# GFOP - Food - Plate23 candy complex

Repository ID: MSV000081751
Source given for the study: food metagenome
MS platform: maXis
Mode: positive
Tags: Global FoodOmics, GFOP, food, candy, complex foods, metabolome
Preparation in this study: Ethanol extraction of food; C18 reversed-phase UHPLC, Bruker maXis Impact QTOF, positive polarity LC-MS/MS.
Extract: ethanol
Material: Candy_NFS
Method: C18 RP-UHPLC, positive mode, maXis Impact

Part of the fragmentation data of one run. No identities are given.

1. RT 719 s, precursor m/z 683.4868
productMz <- c(615.4957, 616.4982, 617.5067, 559.5172, 671.1052, 607.3979, 243.9485, 618.5084)
intensity <- c(100, 42, 10, 8, 5, 5, 5, 4)

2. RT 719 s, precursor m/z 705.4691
productMz <- c(705.4660, 641.5135, 642.5201, 158.9645, 690.1293, 417.2459, 495.2691, 452.7928, 690.4601)
intensity <- c(100, 32, 12, 6, 6, 6, 5, 5, 5)

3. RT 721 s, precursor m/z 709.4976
productMz <- c(641.5124, 706.1365, 642.5134, 705.8017, 706.4687, 706.8055, 707.1337, 551.3261, 607.3968, 707.4783)
intensity <- c(100, 68, 42, 37, 33, 10, 7, 5, 5, 4)

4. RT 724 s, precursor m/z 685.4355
productMz <- c(685.4365, 615.4974, 616.4989, 158.9622, 683.4506, 617.5027, 195.1022)
intensity <- c(100, 41, 14, 5, 5, 5, 4)

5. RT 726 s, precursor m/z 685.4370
productMz <- c(685.4377, 615.4952, 616.4968, 158.9624, 683.4365, 617.4982, 90.9751)
intensity <- c(100, 49, 18, 9, 8, 6, 4)

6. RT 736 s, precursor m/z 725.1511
productMz <- c(725.1459, 685.4335, 686.4416, 709.4793, 687.4590, 705.4573, 475.2854, 423.7736, 709.8109)
intensity <- c(100, 57, 28, 8, 7, 5, 5, 4, 4)

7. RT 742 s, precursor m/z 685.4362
productMz <- c(685.4379, 683.4387, 226.9506)
intensity <- c(100, 9, 5)

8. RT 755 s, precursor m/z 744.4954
productMz <- c(744.4950, 617.5125, 729.1537, 729.4911)
intensity <- c(100, 19, 7, 5)

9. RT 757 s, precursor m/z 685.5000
productMz <- c(617.5114, 618.5154, 90.9759, 619.5211, 683.4343, 682.5663, 618.3937)
intensity <- c(100, 44, 11, 8, 4, 3, 3)

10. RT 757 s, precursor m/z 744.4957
productMz <- c(744.4936, 617.5167, 728.8242)
intensity <- c(100, 14, 5)

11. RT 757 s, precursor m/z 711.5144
productMz <- c(643.5275, 644.5318, 645.5280)
intensity <- c(100, 38, 11)

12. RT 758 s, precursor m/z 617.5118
productMz <- c(617.5151, 539.9951)
intensity <- c(100, 31)
